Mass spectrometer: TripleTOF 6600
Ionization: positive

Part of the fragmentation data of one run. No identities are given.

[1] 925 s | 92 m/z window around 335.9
281.0473 90
282.0480 22
295.2211 22
297.0783 68
297.2004 65
297.2405 33
301.1394 68
305.2415 41
319.2204 88
320.2239 21
321.2361 71
322.2660 38
323.2542 29
329.2435 34
335.2142 34
337.2292 100
338.2324 20
353.2073 23
355.2412 25
356.2928 38
359.1698 22
369.2389 23

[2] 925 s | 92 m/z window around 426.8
296.2910 3
394.3259 3
399.3494 2
401.2283 2
406.3250 4
409.2590 3
421.3316 4
452.3171 3
457.2743 100
458.2764 25
459.2823 4
473.2450 4

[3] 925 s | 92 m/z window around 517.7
216.9218 15
226.9473 17
278.8903 14
281.0456 15
288.9203 46
443.1281 17
475.2436 17
480.3513 100
481.3560 30
485.1242 16
494.3112 54
494.3425 95
495.3426 19
503.0984 16
508.3796 63
509.3799 26
517.3821 13
519.1382 13
530.3635 21
531.2531 23
541.1104 14
555.2812 14

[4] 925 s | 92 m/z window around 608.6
226.9504 46
288.9221 53
355.0647 66
356.0703 34
395.1433 41
513.6944 29
575.2061 35
579.3309 40
587.3760 39
603.3101 100
603.3965 45
604.3162 34
607.2700 45
609.3578 29
610.1708 33
616.1237 60
619.2981 33
620.2990 40
623.2949 36
629.3013 32
647.3321 92
648.3414 73

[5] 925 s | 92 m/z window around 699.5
216.9215 28
288.9188 48
414.8636 35
597.2794 29
613.0297 29
658.3672 24
663.3412 26
663.4298 48
676.7338 30
686.3579 34
689.1545 42
689.4206 43
691.3576 100
692.3608 32
707.3635 27
707.4393 28
735.3907 37
735.4396 34
736.4477 24
737.4940 31
738.4978 34
739.5042 29

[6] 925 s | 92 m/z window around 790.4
226.9459 4
288.9167 5
418.8780 3
562.7189 2
602.6699 3
668.8146 2
669.0428 2
673.0089 2
692.6694 4
753.3957 2
795.5378 100
796.5429 46
797.5531 10
807.4944 2
809.5074 2

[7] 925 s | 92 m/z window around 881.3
216.9227 49
226.9530 72
288.9194 100
404.8280 45
486.8615 39
538.7841 44
624.9188 38
628.9262 52
642.6461 57
646.9397 36
656.9333 41
738.7252 35
740.0416 52
742.7750 39
752.5372 35
752.9409 55
764.6586 40
776.6274 40
781.7550 45
800.8476 36
823.4417 37
900.5665 43

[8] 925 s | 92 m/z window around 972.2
216.9234 84
226.9499 72
278.8857 63
288.9206 81
484.6378 56
540.7878 59
595.7457 55
597.6879 56
601.6842 62
734.7114 55
747.5523 100
749.8073 97
784.8932 78
803.6699 57
809.9806 57
824.6007 80
826.4811 65
856.6957 59
868.9972 59
906.2587 61
940.4180 62
986.6210 95

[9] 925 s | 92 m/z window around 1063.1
158.9616 81
226.9511 82
288.9180 85
589.7388 67
654.6670 64
688.8215 66
711.0318 67
743.5368 68
744.5328 68
766.6608 100
774.9551 62
780.4500 62
807.9203 71
810.4708 63
827.8483 64
835.4948 64
842.5832 73
878.5452 66
932.7634 68
959.5674 69
993.8554 66
1023.3965 71

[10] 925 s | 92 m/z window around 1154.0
216.9182 73
226.9510 100
288.9220 56
301.1628 41
616.7678 39
685.6737 41
711.6299 59
770.5164 57
771.9653 39
778.9813 40
792.6696 40
804.9025 40
833.6265 41
864.7858 42
867.5591 42
874.8547 42
907.8723 43
926.7703 48
930.3069 53
957.4782 49
982.8882 44
990.7543 45

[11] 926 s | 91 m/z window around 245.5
149.0195 28
182.9584 35
183.1723 18
205.0840 27
217.1041 25
223.0605 39
223.9853 33
226.0947 20
227.1967 21
255.2286 51
257.2092 100
267.1709 28
269.2063 19
269.9537 20
275.2172 50
277.2107 28
279.1555 37
281.0466 23
281.2441 32
282.2747 42
283.2610 50
289.1505 35

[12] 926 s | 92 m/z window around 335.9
281.0474 95
282.0469 23
293.2075 24
295.2218 23
297.0804 66
297.2004 31
297.2397 38
299.0675 24
301.1371 67
305.2412 39
319.2211 100
320.2243 25
321.2359 77
322.2631 45
323.2524 27
329.2472 33
335.2158 43
337.2310 100
353.2112 28
355.2415 27
356.2930 34
369.2382 26

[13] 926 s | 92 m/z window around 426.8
296.2907 5
385.2121 3
387.2489 3
393.2943 3
394.3182 4
399.3536 6
401.2266 5
406.3244 9
407.3275 3
409.2639 8
413.2522 5
419.2390 3
420.3081 3
421.3339 8
430.8879 3
435.2913 4
443.3943 5
452.3184 3
457.2737 100
458.2751 23
459.2798 3
473.2500 5

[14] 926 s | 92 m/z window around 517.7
216.9190 29
226.9518 32
281.0490 46
288.9196 60
474.2493 27
480.3447 85
487.2265 35
489.3388 32
494.3093 41
494.3355 97
495.3437 55
503.1053 41
508.3839 100
509.4008 28
510.2819 29
512.3347 28
519.1313 32
531.2535 35
531.3763 38
559.3861 29
563.0983 28
563.2555 27

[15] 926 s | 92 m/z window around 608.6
226.9482 25
288.9169 38
355.0662 18
356.0680 14
390.8227 14
575.2850 34
576.7660 14
577.3564 15
585.2661 14
599.3201 14
603.3069 84
605.3250 16
607.2652 25
609.2651 30
611.0422 16
619.3039 44
622.3610 21
625.3883 16
636.3602 19
638.2149 21
647.3392 100
648.3397 21

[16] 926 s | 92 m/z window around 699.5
226.9503 58
288.9200 100
429.0805 42
521.7037 42
531.2659 52
540.6077 41
550.7634 51
565.8032 56
589.4406 45
592.7577 41
614.8286 71
633.1183 47
661.4020 52
671.1667 52
681.4131 48
691.3663 79
693.3846 46
702.3929 58
721.4902 50
735.4855 52
737.5167 62
738.5011 48

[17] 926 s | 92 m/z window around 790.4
288.9196 5
304.8968 3
515.1058 2
538.5531 3
554.8611 2
609.7342 2
657.6716 3
700.8677 3
708.6697 2
720.1460 2
762.9744 3
768.4266 2
795.4197 3
795.5449 100
796.5430 39
797.5399 8
798.5197 3
812.4949 4
832.5922 5

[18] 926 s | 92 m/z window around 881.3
226.9494 77
288.9165 100
453.1568 54
482.6243 51
576.6345 55
594.7117 51
596.9570 68
603.7324 51
605.9221 51
612.7062 57
634.6998 70
650.6315 53
688.6533 55
700.6719 73
703.6292 61
713.4786 56
716.0063 56
728.8648 50
752.1359 57
757.6691 57
772.7207 83
927.5909 70

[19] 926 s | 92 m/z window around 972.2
158.9594 49
216.9179 75
226.9478 100
288.9135 48
462.7150 45
543.7770 49
590.8974 56
609.5955 47
636.6701 56
652.7469 54
687.0610 55
761.9060 47
785.5963 59
788.6380 53
822.4690 54
822.7639 48
855.8268 55
858.0961 56
886.4868 56
890.7319 57
930.6610 48
940.4260 90

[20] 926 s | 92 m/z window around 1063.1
158.9623 42
216.9188 52
226.9509 100
424.9081 46
466.8038 40
594.6918 55
619.0756 37
624.6422 42
630.7574 47
632.7674 52
684.6609 39
737.2014 38
744.6359 46
787.6340 42
818.5528 43
822.4630 70
852.5582 52
859.5955 49
875.6776 42
879.4927 42
980.6421 47
1114.5210 56

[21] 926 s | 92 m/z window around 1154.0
226.9522 100
616.6442 48
624.6457 48
660.7819 61
664.6084 55
749.6806 53
786.5649 54
786.8336 48
798.5603 55
837.5930 56
866.9411 51
876.4882 57
877.9128 51
887.4321 58
900.5731 52
903.8950 58
909.4862 78
911.7125 58
938.5995 59
951.8483 53
1054.4694 52
1196.4379 74

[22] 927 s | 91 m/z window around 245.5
149.0199 29
182.9591 31
203.1039 100
205.0813 19
217.1034 22
223.0607 38
223.9855 29
226.0948 27
227.1969 22
239.0881 17
241.2135 23
255.2293 45
257.2070 34
267.1692 21
277.1776 79
277.2074 22
279.1585 35
281.0460 18
281.2452 26
282.2749 20
283.2594 50
289.1503 26

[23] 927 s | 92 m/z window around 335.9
281.0476 100
282.0477 29
297.0806 61
297.2386 37
298.0806 19
299.0656 22
301.1379 63
305.2426 46
313.2319 33
319.2214 97
321.2376 66
322.2674 20
323.2507 25
329.2469 37
335.2162 38
337.2307 95
338.2363 21
338.3380 20
342.3027 18
353.2126 24
356.2922 26
369.2335 24

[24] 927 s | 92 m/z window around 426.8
288.9203 5
296.2921 5
383.2168 4
385.2357 4
387.2493 4
394.2540 4
394.3258 7
399.1894 4
399.3510 10
401.2254 9
406.3230 18
407.3260 4
409.2600 8
413.2453 7
419.2415 7
420.3021 4
421.3302 12
445.1146 5
457.2733 100
458.2742 22
459.2761 4
473.2475 5

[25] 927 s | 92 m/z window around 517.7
216.9196 28
226.9506 28
281.0483 33
288.9198 69
385.8138 31
480.3487 43
489.0600 23
489.3358 34
493.1623 25
494.3062 70
494.3430 42
503.1039 37
508.3782 100
509.3774 55
519.3085 25
531.2493 25
533.3636 33
541.1100 29
543.2435 23
545.2220 23
545.3962 41
559.2876 27

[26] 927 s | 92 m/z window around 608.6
288.9205 45
355.0670 22
432.8376 23
442.8886 22
472.8055 23
575.1013 26
575.2729 42
576.2849 20
582.3055 21
603.3129 100
604.2993 23
604.3210 23
619.2963 43
620.3002 20
623.3073 27
633.1475 38
639.2885 23
639.3909 23
647.3267 91
647.3696 20
648.3391 23
648.3845 20

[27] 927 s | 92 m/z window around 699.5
288.9171 75
425.1332 40
606.7838 48
620.7319 45
628.9218 49
635.6490 41
636.9739 41
645.0247 53
663.3326 100
666.4169 50
667.7953 44
679.4420 44
680.4008 42
682.3657 44
691.3552 83
695.3470 41
697.1851 58
707.4456 78
735.3760 53
735.4162 60
737.5000 44
738.5169 46

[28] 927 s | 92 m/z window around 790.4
226.9472 3
288.9221 6
452.7719 2
463.1174 2
588.6735 3
607.7598 2
626.6639 2
649.6063 3
695.5915 2
764.1549 3
768.9407 2
769.5016 2
773.8599 3
779.4054 3
793.5198 2
795.3716 5
795.5410 100
796.5409 41
797.5475 10
798.5770 2
811.5327 4
813.4761 4

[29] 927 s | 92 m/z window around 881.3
226.9457 67
278.8935 61
288.9206 69
352.8988 47
362.9268 54
424.9003 52
469.0873 50
510.8280 47
525.6558 97
580.7855 44
582.7806 44
590.6627 61
620.7198 77
630.5464 52
682.7003 72
692.9272 45
722.5456 55
746.6675 100
779.3704 45
784.7333 51
854.5689 54
894.3956 62

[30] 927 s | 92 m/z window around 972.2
216.9209 92
226.9469 73
288.9149 65
486.9027 69
559.8100 94
582.6688 89
629.1260 100
663.0604 66
671.6587 74
673.0206 67
715.4998 69
744.9124 89
746.7712 82
777.6776 71
827.9403 74
867.6802 75
872.9980 67
887.0105 76
913.5717 95
985.2553 80
1015.6962 68
1142.7035 67
